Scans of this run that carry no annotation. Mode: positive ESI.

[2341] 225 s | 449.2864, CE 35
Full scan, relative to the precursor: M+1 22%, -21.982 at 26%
67.9033 [5]
70.0651 [22]
72.8801 [5]
90.9766 [18]
94.0071 [5]
136.8747 [6]
147.1754 [5]
238.8451 [5]
381.2986 [43]
449.2888 [100]

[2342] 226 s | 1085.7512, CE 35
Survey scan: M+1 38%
106.0288 [1]
121.9969 [2]
141.1710 [2]
223.0747 [2]
235.7422 [2]
493.6934 [3]
696.6535 [2]
736.3112 [3]
751.3309 [3]
1085.7539 [100]

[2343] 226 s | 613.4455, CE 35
87.0441 [13]
89.0596 [45]
115.0704 [13]
133.0862 [16]
144.9893 [11]
194.1840 [14]
248.0667 [13]
359.2194 [18]
388.2774 [13]
542.3191 [13]
567.0894 [13]
570.2840 [14]
600.1802 [12]
613.4451 [100]

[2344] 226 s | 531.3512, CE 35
363.1621 [8]
367.8157 [6]
371.1947 [6]
388.1227 [6]
460.0677 [7]
531.3505 [100]

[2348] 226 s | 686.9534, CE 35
89.0597 [4]
101.9626 [2]
103.0387 [3]
133.0857 [2]
203.1275 [2]
620.1124 [2]
625.5170 [3]
686.9520 [100]

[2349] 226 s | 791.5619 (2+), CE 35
173.4613 [27]
793.5488 [100]

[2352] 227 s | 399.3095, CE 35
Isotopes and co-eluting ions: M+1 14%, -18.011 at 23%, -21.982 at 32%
101.0599 [1]
110.0731 [1]
122.0297 [1]
135.0142 [1]
296.2961 [1]
314.6611 [1]
318.8459 [2]
384.2119 [1]
399.3089 [100]

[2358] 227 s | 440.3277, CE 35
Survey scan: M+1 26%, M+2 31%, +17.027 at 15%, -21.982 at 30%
376.3197 [15]
404.3508 [100]
440.3274 [7]

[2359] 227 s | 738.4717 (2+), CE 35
158.4541 [1]
173.4555 [7]
173.4652 [8]
205.8950 [1]
313.9669 [1]
519.3901 [1]
610.1196 [1]
655.3911 [3]
738.4759 [100]
1282.8206 [2]
1437.9586 [12]
1438.9677 [2]
1453.9559 [22]
1454.9536 [5]

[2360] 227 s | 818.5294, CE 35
90.9466 [1]
90.9493 [2]
96.0620 [1]
124.0861 [1]
131.0278 [1]
133.0863 [1]
141.8917 [1]
164.0617 [1]
192.0030 [1]
194.0285 [1]
500.6769 [1]
510.9471 [1]
628.4184 [1]
818.5283 [100]

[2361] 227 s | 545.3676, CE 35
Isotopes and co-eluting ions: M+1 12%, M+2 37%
102.9877 [3]
259.1688 [2]
265.2867 [2]
278.3496 [2]
390.6590 [3]
443.1632 [4]
481.1067 [3]
486.5627 [2]
487.3629 [4]
545.3670 [100]

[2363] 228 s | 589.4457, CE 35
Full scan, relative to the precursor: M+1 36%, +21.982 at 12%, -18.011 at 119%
106.0375 [2]
112.8945 [2]
117.1525 [2]
169.8036 [2]
187.9597 [2]
195.0996 [3]
281.1872 [2]
335.2200 [10]
342.0706 [2]
361.9619 [2]
390.6707 [2]
531.3895 [2]
589.4401 [100]

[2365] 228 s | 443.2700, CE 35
117.0908 [6]
275.1092 [6]
323.2256 [34]
341.2366 [75]
359.2485 [7]
377.3226 [12]
397.2644 [7]
405.3538 [100]
407.3593 [5]
443.2649 [15]

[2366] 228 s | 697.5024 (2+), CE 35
173.4616 [100]
227.1282 [18]
340.7869 [6]
399.2390 [23]
425.2524 [6]
475.3372 [7]
493.3883 [11]
535.1622 [6]
663.4850 [27]
759.0797 [7]
908.5139 [6]
1349.9117 [17]
1350.9146 [31]
1351.9225 [10]

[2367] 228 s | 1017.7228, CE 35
175.0001 [51]
214.2067 [50]
234.7878 [53]
403.8658 [61]
432.7273 [65]
473.5247 [57]
511.0982 [53]
599.6580 [58]
794.6906 [59]
915.2778 [63]
1005.8960 [69]
1017.7160 [100]

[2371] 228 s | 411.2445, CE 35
88.0533 [33]
96.9552 [33]
143.8642 [36]
225.8863 [43]
308.8773 [44]
315.1099 [40]
329.1781 [100]
330.8636 [80]
340.8565 [50]
352.1907 [47]
358.8690 [53]
368.8448 [73]
378.1934 [44]
386.8552 [73]

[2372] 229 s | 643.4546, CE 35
89.0598 [100]
98.9545 [70]
133.0861 [74]
269.2457 [78]
278.9671 [74]
297.1429 [76]
347.9960 [69]
365.0065 [86]
435.0099 [77]
599.7318 [70]

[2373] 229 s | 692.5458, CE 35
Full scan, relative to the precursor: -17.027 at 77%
89.0598 [64]
127.0065 [29]
184.0734 [100]
209.0899 [29]
232.8133 [28]
339.2886 [34]
410.2595 [41]

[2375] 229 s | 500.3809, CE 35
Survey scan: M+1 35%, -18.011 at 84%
133.9435 [49]
167.0306 [55]
182.1664 [49]
280.8653 [44]
319.1361 [65]
357.9972 [49]
435.1700 [51]
441.3318 [58]
443.3347 [100]
456.0468 [59]

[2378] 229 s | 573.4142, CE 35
89.0598 [18]
99.9303 [11]
165.0101 [12]
406.8327 [12]
492.7494 [14]
514.2859 [14]
543.1823 [12]
573.4162 [100]

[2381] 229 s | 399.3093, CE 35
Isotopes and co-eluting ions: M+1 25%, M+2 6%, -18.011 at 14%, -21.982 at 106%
68.0862 [1]
119.8816 [1]
129.0548 [1]
296.2953 [3]
318.8440 [2]
399.3093 [100]

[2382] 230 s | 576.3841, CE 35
89.0597 [19]
121.0650 [8]
133.0862 [11]
165.0914 [13]
250.2522 [6]
266.1056 [5]
268.2908 [5]
275.3388 [5]
277.2159 [13]
285.0161 [6]
447.2611 [11]
491.2690 [6]
559.3848 [12]
576.3818 [100]

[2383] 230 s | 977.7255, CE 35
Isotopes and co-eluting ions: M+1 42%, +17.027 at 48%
103.0565 [4]
132.0679 [5]
144.8655 [4]
153.9183 [5]
160.1070 [5]
168.9339 [5]
325.8988 [6]
387.6832 [6]
647.4864 [11]
701.0038 [6]
705.0588 [7]
721.4858 [7]
842.1633 [6]
977.7269 [100]

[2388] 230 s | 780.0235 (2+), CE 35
133.0860 [12]
173.4540 [28]
173.4635 [100]
205.6137 [9]
214.8764 [10]
301.3259 [9]
315.4129 [10]
328.8751 [9]
430.1736 [9]
697.8320 [10]
712.0523 [11]
813.6375 [9]
1278.8492 [10]
1535.1670 [10]

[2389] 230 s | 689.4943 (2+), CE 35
173.4588 [20]
184.0735 [18]
409.2580 [6]
691.4130 [19]
691.5107 [100]

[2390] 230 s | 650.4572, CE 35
125.8466 [70]
264.2692 [100]
592.4791 [80]

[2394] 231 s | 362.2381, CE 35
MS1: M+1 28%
321.2109 [100]
339.2217 [94]
362.2376 [9]

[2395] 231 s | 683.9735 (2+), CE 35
133.0861 [28]
173.4611 [100]
667.5356 [21]
683.9727 [28]
789.4443 [21]
833.4708 [24]
877.4960 [27]
921.5219 [33]
965.5528 [18]
1041.7300 [19]
1085.7578 [20]
1129.7776 [32]
1173.8042 [27]
1321.8789 [33]

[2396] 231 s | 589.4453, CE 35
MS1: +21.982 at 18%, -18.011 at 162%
75.0695 [2]
90.0732 [3]
140.1116 [3]
195.0993 [8]
251.9650 [3]
335.2201 [16]
498.2000 [3]
515.1016 [3]
589.4424 [100]

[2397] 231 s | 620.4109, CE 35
82.0662 [3]
89.0597 [8]
94.9343 [3]
133.0860 [8]
147.0805 [3]
233.1906 [6]
257.1900 [4]
269.0182 [3]
277.2168 [9]
301.7382 [3]
412.0249 [3]
439.2384 [3]
603.4106 [10]
620.4114 [100]

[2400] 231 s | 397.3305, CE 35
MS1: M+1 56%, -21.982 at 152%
68.9454 [4]
213.9224 [3]
312.1797 [3]
327.2104 [4]
338.1862 [7]
356.1973 [4]
397.3301 [100]

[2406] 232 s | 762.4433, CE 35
184.0734 [6]
319.1945 [4]
321.2106 [19]
339.2211 [20]
703.3921 [100]
762.4407 [47]

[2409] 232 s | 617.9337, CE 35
89.0598 [99]
102.8484 [29]
119.9325 [31]
133.0860 [52]
189.0871 [100]
218.9293 [30]
233.7973 [30]

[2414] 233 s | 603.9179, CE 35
89.0597 [4]
321.2104 [95]
322.2136 [10]
339.2215 [100]
340.2247 [7]
362.2377 [5]
381.2690 [4]

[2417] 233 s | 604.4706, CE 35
89.0598 [12]
134.8685 [6]
142.0942 [6]
235.1945 [6]
272.7832 [7]
321.2109 [33]
322.2139 [24]
339.2217 [100]
340.2251 [94]
362.2376 [12]
363.2426 [6]
381.2686 [9]
440.9832 [6]
604.4648 [7]

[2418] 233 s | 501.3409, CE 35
119.8516 [4]
400.4259 [4]
441.1619 [4]
443.3367 [9]
501.3416 [100]

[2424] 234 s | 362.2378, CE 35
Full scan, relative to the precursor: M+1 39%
321.2106 [100]
339.2215 [92]
362.2372 [9]

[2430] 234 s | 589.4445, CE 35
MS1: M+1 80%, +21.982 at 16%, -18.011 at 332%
184.0731 [5]
195.0994 [6]
213.0781 [3]
282.8867 [3]
330.4077 [3]
335.2202 [12]
444.5222 [3]
446.8120 [3]
502.0082 [3]
531.3865 [4]
566.1627 [3]
570.9120 [3]
586.8389 [3]
589.4413 [100]

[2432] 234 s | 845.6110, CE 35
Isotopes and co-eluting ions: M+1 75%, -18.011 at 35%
93.9590 [2]
119.9539 [3]
120.9148 [2]
123.8902 [2]
133.0859 [2]
184.0741 [11]
207.0194 [3]
306.8936 [3]
320.0475 [3]
365.6747 [3]
481.2029 [4]
563.3572 [5]
785.0867 [4]
845.6131 [100]

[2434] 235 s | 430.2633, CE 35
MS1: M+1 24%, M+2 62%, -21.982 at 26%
358.3091 [100]
394.2859 [7]
430.2626 [7]

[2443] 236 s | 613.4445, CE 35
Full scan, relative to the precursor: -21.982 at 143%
89.0598 [9]
104.1069 [8]
133.0859 [6]
157.1481 [6]
257.1135 [5]
268.1447 [5]
339.1898 [7]
357.2016 [9]
485.4916 [5]
554.3655 [20]
613.4434 [100]

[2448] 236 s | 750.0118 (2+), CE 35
133.0861 [22]
173.4547 [50]
173.4643 [100]
184.0736 [13]
320.6763 [12]
750.0101 [20]
965.5507 [21]
1009.5731 [15]
1041.7386 [12]
1097.6345 [13]
1173.8201 [19]
1217.8365 [20]
1261.8687 [16]
1453.9512 [23]

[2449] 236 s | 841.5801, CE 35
100.9602 [33]
143.8532 [42]
184.0737 [100]
321.3514 [50]
364.4204 [57]
383.2448 [62]
493.3914 [65]
552.1281 [69]
577.8225 [58]
630.6462 [56]

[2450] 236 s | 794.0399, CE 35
89.0598 [66]
125.0001 [47]
133.0864 [61]
157.2035 [45]
178.8298 [48]
184.0737 [100]
185.0657 [50]
279.0173 [58]
402.9053 [66]
513.3775 [65]
514.0447 [60]
611.4709 [66]
641.9629 [65]
757.4083 [64]

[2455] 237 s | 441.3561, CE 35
73.0612 [4]
98.8983 [4]
133.0861 [3]
276.2116 [3]
293.1294 [3]
321.2104 [5]
365.4457 [4]
405.3557 [6]
441.3564 [100]

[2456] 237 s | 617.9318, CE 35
89.0597 [11]
119.8488 [8]
143.1614 [7]
239.0146 [7]
249.2877 [7]
317.2092 [19]
335.2199 [100]
336.2245 [13]

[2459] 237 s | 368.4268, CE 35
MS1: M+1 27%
71.0855 [1]
173.4637 [1]
368.4264 [100]

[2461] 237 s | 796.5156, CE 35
102.9501 [3]
110.8691 [3]
132.8745 [3]
203.9912 [4]
215.0960 [4]
227.2008 [15]
243.0441 [5]
368.9041 [6]
555.4689 [4]
624.6872 [4]
731.1470 [5]
796.5230 [100]

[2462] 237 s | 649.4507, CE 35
88.9458 [2]
96.0244 [2]
98.0902 [2]
162.8730 [2]
164.1249 [2]
251.1573 [2]
393.2634 [3]
539.2651 [2]
649.4497 [100]

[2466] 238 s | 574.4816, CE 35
85.1207 [12]
214.1311 [11]
269.1086 [10]
366.2127 [12]
390.6723 [10]
574.4819 [100]

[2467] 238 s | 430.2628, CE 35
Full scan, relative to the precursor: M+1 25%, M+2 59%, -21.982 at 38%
165.0912 [5]
358.3091 [100]
394.2870 [7]
430.2631 [7]

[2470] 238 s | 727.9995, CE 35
87.0446 [29]
89.0604 [100]
133.0871 [34]
337.0116 [32]
403.4520 [35]
491.9995 [30]
532.4102 [32]
709.1142 [37]

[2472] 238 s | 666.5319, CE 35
81.0699 [41]
87.0441 [81]
89.0597 [97]
90.0632 [36]
133.0860 [100]
177.1126 [43]
277.2176 [33]
339.2898 [44]
391.1660 [35]
398.9050 [37]
450.3045 [34]
491.3749 [85]
613.4180 [33]
613.4816 [39]

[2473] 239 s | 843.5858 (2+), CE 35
170.4648 [5]
173.4620 [88]
184.0737 [10]
203.3017 [5]
236.9470 [5]
242.4988 [5]
255.4801 [6]
273.0135 [5]
304.9081 [6]
786.5378 [6]
845.5192 [8]
845.6099 [100]
1520.2563 [6]
1604.6276 [6]

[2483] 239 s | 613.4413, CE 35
84.1000 [14]
89.0596 [21]
109.1011 [22]
133.0863 [20]
135.1175 [15]
277.2165 [20]
278.2202 [27]
295.2265 [18]
296.2302 [31]
327.8276 [14]
357.2040 [17]
515.7734 [15]
545.1688 [17]
613.4438 [100]

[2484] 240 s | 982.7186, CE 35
110.0280 [44]
120.9699 [54]
159.0866 [75]
212.7751 [75]
250.7424 [92]
268.1282 [81]
282.8515 [78]
698.2466 [100]
779.0698 [96]
933.4496 [87]

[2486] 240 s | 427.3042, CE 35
71.0855 [41]
85.1011 [42]
101.0595 [53]
129.0376 [40]
129.0549 [53]
147.0654 [40]
279.1220 [36]
324.3269 [81]
427.3071 [100]

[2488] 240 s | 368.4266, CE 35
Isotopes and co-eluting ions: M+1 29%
71.0854 [1]
173.4628 [2]
368.4263 [100]

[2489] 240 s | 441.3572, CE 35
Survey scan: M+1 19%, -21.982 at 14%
89.0596 [4]
133.0861 [3]
176.1603 [2]
296.3183 [2]
314.2071 [2]
332.8646 [2]
441.3563 [100]

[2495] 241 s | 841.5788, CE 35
124.9994 [45]
184.0734 [93]
192.8528 [52]
238.7937 [55]
283.9566 [59]
295.3305 [68]
391.8624 [71]
447.2108 [63]
470.1021 [63]
490.3057 [56]
506.5383 [60]
508.9395 [56]
556.9935 [81]
841.5788 [100]

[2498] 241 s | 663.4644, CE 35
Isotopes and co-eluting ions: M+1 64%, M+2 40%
80.1107 [1]
88.9759 [1]
136.9558 [2]
194.8535 [1]
327.0791 [5]
383.1436 [6]
439.2062 [10]
473.1485 [1]
495.2688 [15]
551.3330 [6]
596.8790 [1]
607.3950 [9]
607.4919 [1]
663.4694 [100]

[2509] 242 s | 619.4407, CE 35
89.0597 [87]
111.9708 [30]
121.0649 [34]
133.0862 [72]
147.0802 [34]
233.1904 [46]
277.2163 [44]
478.4984 [35]
602.1458 [34]
603.4092 [100]

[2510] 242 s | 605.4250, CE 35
84.0183 [3]
90.0007 [3]
178.9744 [3]
262.7071 [3]
333.8952 [3]
496.2852 [3]
605.4248 [100]

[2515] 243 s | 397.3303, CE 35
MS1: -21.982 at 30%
65.9780 [9]
72.0809 [15]
82.1016 [9]
352.3588 [16]
397.3298 [100]

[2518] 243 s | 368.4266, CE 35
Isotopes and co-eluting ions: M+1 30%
71.0854 [1]
173.4642 [1]
368.4262 [100]

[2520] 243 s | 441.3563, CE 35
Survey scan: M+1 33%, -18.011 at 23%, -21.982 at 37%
86.0942 [5]
89.0597 [10]
119.9953 [5]
121.9401 [5]
123.1114 [4]
133.0862 [8]
140.0245 [5]
154.1394 [6]
156.9877 [5]
240.9937 [5]
354.2711 [6]
373.2256 [5]
420.3968 [5]
441.3563 [100]

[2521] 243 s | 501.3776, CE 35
99.8755 [27]
105.0773 [30]
114.0943 [27]
135.9059 [27]
222.9064 [30]
285.8122 [27]
286.2215 [27]
455.7678 [32]
483.5467 [30]
501.3787 [100]

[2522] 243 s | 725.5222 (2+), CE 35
133.0859 [68]
147.3521 [27]
147.3617 [48]
147.3719 [24]
173.4577 [100]
173.4666 [35]
177.1125 [29]
400.7481 [18]
531.4061 [21]
785.3087 [18]
785.8040 [16]
926.2640 [17]
1035.2909 [18]
1064.6000 [17]

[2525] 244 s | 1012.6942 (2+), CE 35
156.4666 [6]
173.4535 [24]
173.4633 [100]
208.8951 [6]
311.1574 [6]
386.1360 [7]
430.2321 [9]
554.7751 [8]
687.1177 [7]
800.4110 [7]
910.1159 [8]
1429.0870 [8]
1680.5021 [8]
1851.1541 [8]

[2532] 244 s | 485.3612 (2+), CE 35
133.0858 [3]
150.7700 [2]
159.7906 [2]
173.4598 [27]
219.0626 [48]
283.7134 [2]
293.0110 [3]
330.2105 [2]
343.1978 [2]
395.6688 [2]
417.3859 [2]
467.3536 [5]
485.3603 [100]
517.1489 [2]

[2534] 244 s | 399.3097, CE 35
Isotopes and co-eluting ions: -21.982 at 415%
68.8879 [4]
93.0020 [5]
104.0476 [6]
111.9634 [5]
129.0548 [7]
198.7677 [6]
277.2991 [5]
296.2957 [7]
312.9998 [6]
332.0278 [5]
399.3093 [100]

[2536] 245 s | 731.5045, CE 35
89.0602 [100]
133.0867 [96]
143.1242 [55]
184.0747 [71]
279.7586 [55]
402.9324 [56]
689.4448 [50]

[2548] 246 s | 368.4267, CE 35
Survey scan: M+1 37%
85.9854 [1]
248.1935 [1]
275.7241 [1]
279.2849 [1]
368.4263 [100]

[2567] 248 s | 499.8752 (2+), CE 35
173.4551 [73]
173.4647 [100]
175.1335 [21]
184.5988 [18]
206.7578 [18]
210.7341 [18]
408.9255 [20]
454.5462 [23]
483.3564 [28]
485.5555 [22]
490.0362 [21]
513.6125 [20]
590.4418 [19]
796.0494 [23]

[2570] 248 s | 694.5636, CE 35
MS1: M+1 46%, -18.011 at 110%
84.9046 [55]
89.0597 [100]
103.9751 [69]
105.9923 [67]
154.1875 [57]
198.1634 [65]
261.3087 [74]

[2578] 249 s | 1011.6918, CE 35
107.0702 [50]
111.0021 [51]
159.8809 [71]
197.9941 [79]
326.3565 [74]
341.6884 [77]
369.2510 [83]
387.4035 [87]
590.9249 [88]
855.4983 [100]

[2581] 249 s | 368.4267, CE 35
62.0212 [3]
67.0799 [2]
87.8986 [3]
368.4265 [100]

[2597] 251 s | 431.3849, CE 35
68.0018 [43]
77.0274 [38]
103.9603 [38]
116.0606 [38]
159.0297 [34]
164.9210 [83]
167.0727 [34]
202.1317 [34]
213.1323 [36]
266.8947 [48]
294.8788 [100]
401.8233 [37]
405.7286 [41]

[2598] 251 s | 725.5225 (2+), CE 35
129.0743 [11]
133.0860 [100]
173.4553 [67]
173.4648 [99]
177.1123 [55]
193.7693 [13]
221.1391 [26]
225.7597 [11]
230.9070 [12]
232.0182 [11]
309.1878 [15]
333.2660 [15]
717.0099 [17]
1029.3312 [14]

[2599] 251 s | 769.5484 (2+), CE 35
133.0860 [57]
173.4608 [100]
175.9285 [10]
177.1121 [26]
204.8345 [9]
221.1389 [19]
243.1520 [9]
383.3871 [10]
507.0397 [10]
762.6384 [10]
807.7504 [10]
1323.8774 [10]
1389.9725 [13]
1449.4962 [11]

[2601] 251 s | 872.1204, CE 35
111.1345 [69]
165.1205 [67]
207.8968 [74]
248.0291 [78]
345.7881 [83]
445.0280 [100]
473.7039 [84]
709.2281 [95]

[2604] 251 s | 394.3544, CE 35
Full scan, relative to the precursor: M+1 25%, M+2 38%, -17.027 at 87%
67.2322 [10]
70.0651 [49]
76.0256 [12]
76.8574 [12]
99.3886 [12]
130.0863 [51]
150.4747 [11]
165.2298 [11]
173.4618 [100]
326.4892 [13]

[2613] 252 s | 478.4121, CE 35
87.0443 [100]
89.0596 [98]
98.9645 [62]
99.1085 [62]
177.1126 [76]
274.0364 [65]
281.9200 [63]
311.2941 [74]
312.8971 [57]
356.8686 [57]

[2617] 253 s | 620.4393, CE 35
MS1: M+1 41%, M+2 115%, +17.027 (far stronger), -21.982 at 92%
89.0598 [36]
121.0653 [14]
133.0861 [22]
135.8468 [11]
188.9080 [12]
277.2163 [36]
443.3619 [12]
560.0020 [11]
603.4125 [20]
620.4431 [100]

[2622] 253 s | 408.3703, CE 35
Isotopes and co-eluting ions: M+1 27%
80.9478 [100]
87.1204 [31]
89.0600 [58]
119.1272 [33]
164.0447 [28]
195.1231 [61]
196.1269 [46]
229.1985 [27]

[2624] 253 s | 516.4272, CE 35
88.0758 [89]
121.8969 [81]
125.0712 [75]
144.0099 [83]
202.2148 [87]
204.9788 [100]
331.8990 [75]
366.3096 [76]
380.1648 [74]
389.3067 [94]
399.2029 [78]

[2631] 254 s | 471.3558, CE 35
67.0955 [42]
78.9510 [41]
84.9264 [39]
89.0598 [100]
92.0900 [50]
94.0426 [45]
110.8508 [42]
128.8931 [43]
161.8448 [53]
270.9793 [48]
288.9499 [46]
316.2243 [47]
332.7572 [45]
401.8780 [43]

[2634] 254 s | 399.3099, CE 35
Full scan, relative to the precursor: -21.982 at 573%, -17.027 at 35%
63.9573 [6]
96.8953 [7]
101.0598 [12]
129.0549 [6]
147.0652 [8]
153.8224 [7]
212.1995 [7]
262.1049 [8]
346.6763 [9]
360.0378 [7]
399.3097 [100]

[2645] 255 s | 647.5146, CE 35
89.0595 [16]
103.9840 [6]
120.0037 [6]
124.0806 [6]
184.0735 [100]
206.9609 [6]
218.0954 [7]
246.7387 [6]
319.7097 [6]
414.1743 [6]
448.9646 [5]
514.6078 [5]
635.0604 [7]

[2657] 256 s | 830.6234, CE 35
98.9025 [54]
110.0661 [55]
116.0218 [51]
119.0795 [51]
119.9227 [57]
119.9316 [63]
120.0295 [63]
208.0691 [69]
213.0317 [73]
285.1336 [84]
311.2946 [96]
365.9648 [77]
637.9183 [100]
729.8149 [86]

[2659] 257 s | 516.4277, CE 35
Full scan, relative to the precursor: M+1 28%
88.0757 [97]
89.0594 [59]
165.0913 [100]
471.3338 [62]
490.4030 [48]

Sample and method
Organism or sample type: Homo sapiens
Acquired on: Obitrap ID-X Tribrid
Study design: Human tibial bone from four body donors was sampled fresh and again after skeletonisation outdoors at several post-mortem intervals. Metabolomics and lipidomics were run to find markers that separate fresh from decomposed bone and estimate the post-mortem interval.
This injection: time: 2-10 days (fresh, pre-placement); clinical group: deceased body donor; method: reversed-phase C18, positive ESI, lipidomics; decomposition stage: Fresh; material: tibial bone
Study: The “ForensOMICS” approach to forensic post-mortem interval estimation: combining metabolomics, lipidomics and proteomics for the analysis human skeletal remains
